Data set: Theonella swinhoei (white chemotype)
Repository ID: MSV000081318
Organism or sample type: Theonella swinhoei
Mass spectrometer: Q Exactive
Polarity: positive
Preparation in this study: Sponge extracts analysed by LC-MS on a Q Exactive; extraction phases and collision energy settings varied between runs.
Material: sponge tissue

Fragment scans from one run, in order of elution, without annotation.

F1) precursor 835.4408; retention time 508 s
70.066 129 / 127.099 62 / 229.155 102 / 434.240 100 / 530.276 122 / 548.285 116 / 800.401 59 / 816.432 156 / 817.431 999 / 818.432 551 / 835.439 760

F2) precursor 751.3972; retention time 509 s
70.066 122 / 112.087 43 / 183.149 185 / 211.144 145 / 251.102 111 / 293.124 600 / 294.127 70 / 441.269 156 / 597.375 88 / 606.322 47 / 634.321 85 / 733.387 999 / 734.390 485

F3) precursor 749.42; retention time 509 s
120.081 23 / 183.150 40 / 247.165 47 / 251.102 22 / 265.128 16 / 293.124 216 / 457.304 55 / 597.374 17 / 613.403 49 / 636.333 49 / 731.377 60 / 732.351 183 / 733.386 392 / 749.419 999

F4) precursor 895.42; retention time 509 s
351.133 85 / 376.126 96 / 393.152 100 / 441.270 80 / 455.154 233 / 597.371 229 / 796.346 67 / 833.419 504 / 834.421 255 / 837.393 67 / 839.414 139 / 840.416 213 / 841.410 73 / 895.418 999

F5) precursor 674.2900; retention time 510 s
136.076 366 / 147.044 999 / 165.055 153 / 182.081 737 / 204.065 564 / 205.069 78 / 239.101 158 / 261.086 178 / 296.123 160 / 318.108 149

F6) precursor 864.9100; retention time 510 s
243.170 131 / 831.446 999 / 832.448 915 / 833.449 279 / 841.383 117 / 845.455 141 / 846.471 128 / 847.443 462 / 848.396 369 / 848.897 338 / 849.392 238 / 849.895 136 / 857.402 135 / 864.910 350

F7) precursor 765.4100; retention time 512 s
293.124 159 / 441.271 54 / 620.339 43 / 634.321 46 / 732.345 79 / 733.387 999 / 734.389 450 / 747.399 40

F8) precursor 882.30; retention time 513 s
179.086 85 / 181.065 51 / 182.073 190 / 197.096 249 / 225.091 999 / 226.094 162 / 729.425 44 / 729.925 46 / 849.409 72 / 850.414 65 / 865.425 166

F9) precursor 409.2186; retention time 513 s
70.066 999 / 242.161 112 / 270.155 73 / 297.155 96 / 327.177 64 / 339.177 337 / 353.193 102 / 366.692 71 / 380.191 60 / 394.208 435 / 395.220 451 / 395.723 190 / 396.234 240 / 409.220 70

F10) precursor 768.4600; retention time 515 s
133.086 135 / 254.080 72 / 333.122 64 / 351.133 333 / 352.137 57 / 376.128 310 / 377.131 76 / 393.155 463 / 394.157 111 / 455.155 149 / 621.302 96 / 706.355 999 / 707.358 467 / 735.389 54

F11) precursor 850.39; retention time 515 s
434.240 43 / 817.429 43 / 831.446 999 / 832.449 617 / 833.434 425

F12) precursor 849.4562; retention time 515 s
70.066 99 / 127.098 79 / 229.156 75 / 434.240 160 / 530.275 98 / 548.285 91 / 831.445 999 / 832.448 453 / 849.455 539

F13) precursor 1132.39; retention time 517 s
165.055 322 / 182.081 999 / 193.098 108 / 209.097 267 / 235.112 176 / 236.118 67 / 239.103 369 / 296.124 114 / 319.807 84 / 433.511 79 / 523.682 92 / 634.499 83 / 705.829 78 / 776.919 111

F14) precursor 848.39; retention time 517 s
831.446 999

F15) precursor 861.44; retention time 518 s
209.096 31 / 279.133 12 / 559.261 30 / 560.247 50 / 826.380 39 / 830.452 28 / 831.440 12 / 841.884 29 / 842.396 53 / 843.411 110 / 844.413 55 / 850.892 33 / 851.393 28 / 861.437 999

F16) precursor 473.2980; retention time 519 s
102.068 251 / 124.081 94 / 131.070 48 / 133.086 999 / 146.094 111 / 155.099 142 / 177.112 507 / 221.137 114

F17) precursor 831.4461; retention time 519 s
70.066 24 / 92.099 29 / 127.098 63 / 434.239 203 / 435.242 27 / 461.251 25 / 479.262 59 / 503.263 31 / 530.271 152 / 531.278 29 / 548.281 101 / 786.425 30 / 814.425 24 / 831.446 999

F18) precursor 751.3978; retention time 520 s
70.066 120 / 183.149 173 / 211.144 115 / 251.103 77 / 293.124 523 / 441.272 173 / 634.317 117 / 733.386 999 / 734.388 461

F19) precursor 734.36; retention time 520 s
183.149 140 / 211.144 120 / 251.102 98 / 293.124 594 / 294.127 120 / 441.270 230 / 442.274 77 / 597.372 151 / 634.317 204 / 635.324 93 / 698.341 55 / 699.333 50 / 716.351 999 / 717.353 489

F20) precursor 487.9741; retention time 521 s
102.068 199 / 124.081 169 / 133.086 999 / 155.098 152 / 177.112 470 / 199.125 63 / 221.138 126

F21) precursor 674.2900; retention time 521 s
119.049 63 / 136.076 374 / 147.044 999 / 148.047 103 / 165.055 117 / 182.081 649 / 204.065 618 / 205.069 87 / 239.102 166 / 261.087 201 / 296.124 189 / 318.108 95 / 335.135 63

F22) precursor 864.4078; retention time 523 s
243.170 94 / 548.280 63 / 814.415 69 / 815.412 80 / 831.446 714 / 832.449 454 / 833.450 111 / 845.462 156 / 846.477 83 / 847.444 205 / 848.394 925 / 848.895 999 / 849.395 600 / 849.894 109

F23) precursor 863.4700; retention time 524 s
243.170 27 / 284.171 24 / 530.271 26 / 814.418 31 / 815.416 28 / 831.445 328 / 832.449 162 / 839.883 22 / 845.460 96 / 846.469 41 / 848.394 403 / 848.895 248 / 849.398 25 / 863.472 999

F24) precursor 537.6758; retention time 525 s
117.091 47 / 124.081 174 / 131.070 62 / 133.086 999 / 134.089 55 / 146.094 83 / 155.099 161 / 164.104 74 / 175.096 50 / 177.112 611 / 199.125 168 / 221.138 213 / 265.163 53 / 283.174 70

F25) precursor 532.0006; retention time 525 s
124.081 142 / 131.070 44 / 133.086 999 / 146.094 101 / 155.099 177 / 177.112 503 / 199.126 119 / 221.138 193 / 283.176 69

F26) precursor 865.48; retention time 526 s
815.417 75 / 831.444 215 / 832.449 999 / 833.452 343 / 834.466 66 / 846.471 179 / 847.446 341 / 848.396 536 / 848.895 506 / 849.395 349 / 849.896 132 / 857.401 96 / 863.474 308 / 865.469 943

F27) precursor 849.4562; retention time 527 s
70.066 53 / 127.098 103 / 229.155 53 / 310.152 49 / 374.084 40 / 434.240 111 / 435.241 40 / 530.268 112 / 548.284 108 / 831.444 999 / 832.450 508 / 849.456 646

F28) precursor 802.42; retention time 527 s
175.119 190 / 201.098 999 / 530.272 40 / 603.386 159 / 785.387 45 / 802.420 815

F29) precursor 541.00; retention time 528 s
124.081 79 / 131.070 63 / 133.086 999 / 134.089 68 / 155.099 99 / 164.105 46 / 177.112 555 / 199.126 54 / 210.116 50 / 221.138 90 / 239.149 69 / 263.139 63 / 283.175 112 / 488.177 52

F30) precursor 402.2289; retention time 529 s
70.066 244 / 86.097 90 / 100.112 999 / 101.116 80 / 133.086 40 / 175.119 249 / 201.098 488 / 324.168 95 / 324.694 136 / 325.198 80 / 387.717 107 / 394.209 77

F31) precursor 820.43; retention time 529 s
133.086 28 / 201.098 66 / 435.242 52 / 530.275 25 / 531.275 41 / 532.276 38 / 774.417 41 / 801.412 45 / 802.420 354 / 803.418 207 / 818.432 550 / 820.435 999

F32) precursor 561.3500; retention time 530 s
124.081 213 / 131.070 45 / 133.086 999 / 146.094 51 / 155.099 92 / 177.112 529 / 199.112 46 / 200.122 235 / 221.138 180 / 283.176 51 / 353.192 46 / 459.199 77 / 508.083 70 / 518.305 69

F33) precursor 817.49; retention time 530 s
201.098 350 / 434.240 911 / 479.260 233 / 503.263 378 / 516.255 272 / 530.273 999 / 531.273 293 / 548.282 734 / 645.336 301 / 673.329 268 / 772.409 472 / 799.410 419 / 800.407 848 / 801.401 357

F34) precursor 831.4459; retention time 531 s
70.066 48 / 127.098 74 / 284.172 22 / 337.189 30 / 434.238 192 / 462.236 26 / 479.260 57 / 503.261 80 / 530.271 159 / 531.273 50 / 548.286 68 / 659.357 25 / 814.414 52 / 831.446 999

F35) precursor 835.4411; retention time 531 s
70.066 58 / 127.098 43 / 209.096 51 / 229.155 122 / 434.238 65 / 435.243 41 / 530.271 68 / 548.282 55 / 549.288 49 / 816.431 170 / 817.430 999 / 818.429 391 / 835.440 539

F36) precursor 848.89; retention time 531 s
831.446 999 / 832.449 167

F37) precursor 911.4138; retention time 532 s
70.066 128 / 270.075 269 / 349.118 113 / 367.128 999 / 368.132 226 / 392.123 982 / 393.125 78 / 409.150 845 / 471.150 132 / 597.370 81 / 750.343 122 / 849.410 542 / 850.419 217 / 911.416 73

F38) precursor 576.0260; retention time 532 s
124.081 98 / 133.086 999 / 143.965 44 / 155.098 119 / 175.097 48 / 177.112 441 / 199.126 79 / 220.789 44 / 221.139 104 / 274.695 62 / 283.176 50 / 308.665 50 / 327.204 62 / 339.757 54

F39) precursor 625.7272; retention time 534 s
131.070 42 / 133.086 999 / 146.093 48 / 155.099 119 / 164.104 46 / 175.096 105 / 177.112 600 / 199.125 105 / 221.138 213 / 283.174 43

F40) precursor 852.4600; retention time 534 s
224.107 75 / 242.117 57 / 816.434 64 / 832.449 241 / 833.451 999 / 834.453 334 / 835.455 72 / 841.890 76 / 842.387 78 / 850.460 172 / 852.464 268

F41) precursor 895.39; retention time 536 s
241.191 231 / 300.191 208 / 311.207 212 / 312.228 599 / 426.101 282 / 438.307 996 / 439.311 197 / 440.323 409 / 466.302 999 / 467.304 233 / 484.313 805 / 569.401 221 / 597.395 631 / 833.420 272

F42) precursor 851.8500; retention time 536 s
832.448 999 / 833.451 501 / 834.454 144 / 841.889 44

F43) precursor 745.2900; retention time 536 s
103.039 15 / 716.286 25 / 745.289 999

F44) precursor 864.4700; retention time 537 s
209.095 145 / 831.445 311 / 832.447 229 / 833.448 82 / 845.461 849 / 846.466 520 / 847.455 346 / 848.390 121 / 848.892 100 / 849.397 89 / 855.397 91 / 855.905 59 / 856.405 52 / 864.479 999

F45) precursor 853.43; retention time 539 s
209.096 46 / 224.107 23 / 709.326 40 / 724.389 78 / 737.355 53 / 767.444 23 / 816.431 52 / 817.432 50 / 833.452 218 / 834.452 568 / 835.444 158 / 836.422 50 / 851.461 147 / 853.428 999

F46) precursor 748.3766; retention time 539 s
70.066 293 / 86.097 47 / 92.106 131 / 157.110 47 / 183.150 170 / 211.144 155 / 251.103 89 / 293.123 512 / 294.128 55 / 455.288 89 / 698.342 65 / 699.335 58 / 716.350 999 / 717.348 514

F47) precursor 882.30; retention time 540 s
136.076 44 / 165.070 157 / 166.077 202 / 181.101 345 / 209.096 999 / 210.100 93 / 226.123 121 / 819.405 156 / 820.410 96 / 865.420 315

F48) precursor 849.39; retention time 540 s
831.446 999 / 832.448 468

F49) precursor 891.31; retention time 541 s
165.070 73 / 166.077 132 / 181.101 275 / 209.096 999 / 210.099 112 / 212.006 81 / 214.004 58 / 226.122 293 / 815.417 71 / 837.396 68 / 838.399 73 / 853.427 669 / 854.430 794 / 855.431 188

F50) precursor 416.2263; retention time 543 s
70.066 999 / 256.177 159 / 284.171 100 / 297.155 115 / 341.192 64 / 353.193 499 / 354.196 102 / 373.700 82 / 394.208 548 / 395.211 113 / 402.229 384 / 402.731 182 / 410.250 262 / 416.226 77

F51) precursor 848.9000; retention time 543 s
831.446 999 / 832.449 181 / 848.897 277

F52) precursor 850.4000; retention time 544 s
434.239 41 / 831.446 999 / 832.449 638 / 833.451 185

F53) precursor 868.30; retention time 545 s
165.070 119 / 166.078 164 / 171.080 41 / 181.101 328 / 182.104 47 / 184.112 68 / 191.085 50 / 194.072 75 / 199.075 75 / 209.096 999 / 210.099 170 / 226.123 85 / 296.128 40 / 736.324 62

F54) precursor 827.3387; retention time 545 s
120.081 82 / 165.070 112 / 166.078 164 / 181.101 338 / 182.105 56 / 194.073 64 / 209.096 999 / 210.099 167 / 212.107 80 / 226.123 95

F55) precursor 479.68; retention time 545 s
92.107 46 / 175.118 410 / 352.656 45 / 393.122 129 / 402.126 131 / 403.125 40 / 450.167 109 / 450.662 98 / 462.157 148 / 463.158 185 / 470.670 673 / 471.172 436 / 471.670 999 / 472.170 284

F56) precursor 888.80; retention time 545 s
209.096 120 / 226.122 41 / 853.428 999 / 854.431 149

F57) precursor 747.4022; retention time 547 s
70.066 91 / 183.150 46 / 269.161 95 / 293.124 126 / 365.193 44 / 671.333 41 / 681.313 54 / 698.341 99 / 699.323 60 / 716.351 999 / 747.399 145

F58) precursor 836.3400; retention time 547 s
120.081 143 / 165.070 140 / 166.078 169 / 167.085 94 / 181.101 345 / 195.081 122 / 209.096 999 / 210.099 149 / 212.107 514 / 226.122 177 / 816.432 162 / 817.437 680 / 818.437 248 / 834.451 446

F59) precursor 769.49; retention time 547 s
175.119 263 / 201.098 999 / 202.102 54 / 569.402 50 / 570.410 44 / 738.335 321 / 769.501 427

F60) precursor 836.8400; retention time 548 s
120.081 85 / 165.070 108 / 166.077 161 / 167.083 45 / 181.101 298 / 182.104 64 / 194.072 76 / 209.096 999 / 210.099 165 / 212.107 88 / 226.122 137 / 817.440 164 / 818.438 102

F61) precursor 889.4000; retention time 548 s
165.102 52 / 169.101 69 / 197.096 106 / 207.113 49 / 212.007 183 / 224.107 240 / 225.091 443 / 242.117 147 / 768.273 44 / 768.761 61 / 777.281 44 / 777.766 56 / 853.427 999 / 854.429 459

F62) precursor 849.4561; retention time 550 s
127.097 41 / 209.096 47 / 229.154 42 / 434.239 155 / 530.273 53 / 548.280 80 / 831.446 999 / 832.447 465 / 849.457 422

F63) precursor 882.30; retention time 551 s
209.096 615 / 225.091 605 / 750.777 195 / 764.304 224 / 764.811 172 / 772.295 177 / 772.794 336 / 773.298 276 / 775.302 999 / 775.804 274 / 781.798 163 / 782.301 224 / 784.307 500 / 784.807 168

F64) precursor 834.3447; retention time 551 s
120.081 55 / 165.070 104 / 166.078 165 / 181.101 342 / 182.104 52 / 191.085 48 / 194.072 80 / 209.096 999 / 210.099 161 / 226.122 97 / 832.449 175

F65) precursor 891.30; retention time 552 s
169.101 342 / 179.085 102 / 197.096 447 / 212.007 146 / 214.004 162 / 214.122 241 / 224.107 999 / 225.090 310 / 225.110 149 / 242.117 827 / 243.121 152 / 694.750 145 / 695.254 124 / 709.756 118

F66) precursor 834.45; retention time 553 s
120.081 56 / 165.070 122 / 166.077 176 / 181.101 335 / 182.104 58 / 191.085 45 / 194.072 80 / 209.096 999 / 210.099 161 / 226.122 104

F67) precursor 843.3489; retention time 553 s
120.081 61 / 165.070 99 / 166.077 166 / 181.101 336 / 182.104 47 / 194.072 68 / 209.096 999 / 210.099 152 / 226.122 140

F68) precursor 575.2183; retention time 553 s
120.081 443 / 166.077 150 / 181.101 452 / 209.096 999 / 210.099 189 / 226.122 165

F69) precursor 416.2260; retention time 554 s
70.066 999 / 256.176 172 / 284.171 97 / 297.155 130 / 341.193 94 / 353.192 496 / 354.194 81 / 373.700 78 / 394.207 501 / 395.211 128 / 402.229 451 / 402.730 175 / 410.250 293 / 416.227 78

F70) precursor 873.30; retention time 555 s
120.081 58 / 165.070 126 / 166.078 177 / 181.101 346 / 191.086 46 / 194.072 81 / 209.096 999 / 210.099 128 / 226.122 97

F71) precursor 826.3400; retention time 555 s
120.081 68 / 165.070 105 / 166.077 142 / 175.119 182 / 181.101 322 / 194.073 65 / 201.098 510 / 202.102 113 / 209.096 999 / 210.099 124 / 226.122 113 / 624.389 92 / 625.387 122 / 824.479 75

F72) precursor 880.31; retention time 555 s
209.096 908 / 240.102 899 / 741.277 427 / 750.283 605 / 750.780 622 / 763.284 446 / 763.791 375 / 764.307 605 / 764.814 543 / 772.294 999 / 772.791 710 / 781.301 701 / 781.797 522 / 782.305 290

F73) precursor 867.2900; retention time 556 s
120.081 54 / 165.070 144 / 166.077 176 / 181.101 354 / 182.104 54 / 191.085 46 / 194.072 81 / 209.096 999 / 210.099 168 / 226.122 98

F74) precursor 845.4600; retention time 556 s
120.081 40 / 165.070 59 / 166.077 83 / 181.101 171 / 182.104 54 / 191.085 28 / 194.072 35 / 209.096 505 / 210.099 146 / 226.122 74 / 544.287 31 / 756.310 43 / 828.434 29 / 845.461 999

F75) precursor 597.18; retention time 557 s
181.101 401 / 209.096 999 / 210.099 220 / 226.123 147

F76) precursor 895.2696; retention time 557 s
209.096 428 / 795.735 308 / 796.231 730 / 796.733 485 / 797.238 308 / 804.247 321 / 804.745 433 / 805.241 999 / 805.740 733 / 806.240 413 / 814.242 502 / 814.741 370 / 833.416 925 / 834.421 560

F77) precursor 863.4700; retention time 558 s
209.096 130 / 726.764 44 / 750.279 38 / 772.297 47 / 772.800 91 / 781.799 44 / 831.443 50 / 845.462 921 / 846.465 404 / 863.473 999

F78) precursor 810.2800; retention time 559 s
120.081 428 / 169.101 291 / 196.112 50 / 197.096 324 / 207.113 53 / 209.096 153 / 212.007 163 / 214.005 87 / 214.123 273 / 224.106 999 / 225.090 259 / 225.110 129 / 242.117 712 / 243.121 92

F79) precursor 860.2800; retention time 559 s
120.081 99 / 165.069 140 / 166.077 186 / 167.084 41 / 181.101 386 / 184.112 41 / 194.072 69 / 195.080 76 / 209.096 999 / 210.099 179 / 212.107 221 / 226.123 123 / 831.442 260 / 832.443 141

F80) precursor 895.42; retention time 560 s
209.096 483 / 210.099 123 / 226.123 204 / 351.132 260 / 376.128 288 / 393.154 217 / 734.349 165 / 804.258 201 / 804.774 210 / 805.254 181 / 805.752 117 / 833.418 999 / 834.419 525 / 895.422 233

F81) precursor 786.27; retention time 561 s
165.070 101 / 166.078 159 / 181.101 321 / 182.104 62 / 191.086 56 / 194.073 64 / 201.098 87 / 209.096 999 / 210.099 183 / 226.122 100

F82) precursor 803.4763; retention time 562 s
175.119 231 / 181.101 48 / 201.098 999 / 202.101 48 / 209.096 140

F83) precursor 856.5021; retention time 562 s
90.965 41 / 175.119 311 / 201.098 999 / 202.101 60 / 209.096 249

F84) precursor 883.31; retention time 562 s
165.069 106 / 166.077 171 / 181.101 344 / 182.104 56 / 184.112 52 / 191.086 43 / 194.072 101 / 209.096 999 / 210.099 145 / 226.122 370 / 227.126 59

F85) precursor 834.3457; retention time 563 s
120.081 55 / 165.069 98 / 166.078 176 / 181.101 365 / 194.072 72 / 209.096 999 / 210.099 150 / 226.122 99 / 817.427 63 / 832.448 67

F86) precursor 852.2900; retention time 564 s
120.081 64 / 165.070 123 / 166.077 171 / 181.101 351 / 182.104 51 / 191.085 44 / 194.072 91 / 209.096 999 / 210.099 166 / 226.122 100

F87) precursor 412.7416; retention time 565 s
175.119 257 / 326.162 320 / 326.663 133 / 335.167 476 / 335.668 178 / 346.675 61 / 374.689 43 / 383.203 105 / 383.702 54 / 395.699 120 / 396.200 60 / 404.212 999 / 404.714 499 / 405.215 92

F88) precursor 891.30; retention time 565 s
165.070 141 / 166.077 149 / 181.101 332 / 209.096 999 / 210.099 174 / 226.122 173 / 635.350 171 / 806.249 96 / 814.752 235 / 815.258 452 / 815.754 324 / 816.258 264 / 824.263 124 / 824.765 130

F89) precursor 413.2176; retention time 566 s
100.112 76 / 175.119 278 / 326.162 321 / 326.663 128 / 335.167 428 / 335.669 189 / 346.675 67 / 383.202 79 / 383.703 55 / 395.700 138 / 396.201 63 / 404.212 999 / 404.714 524 / 405.215 148

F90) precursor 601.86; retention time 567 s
166.078 149 / 167.085 131 / 181.101 344 / 209.096 999 / 210.099 153 / 226.122 160

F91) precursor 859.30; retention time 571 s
120.081 63 / 165.070 123 / 166.078 196 / 181.101 344 / 182.104 59 / 191.085 47 / 194.072 85 / 209.096 999 / 210.099 171 / 226.122 141
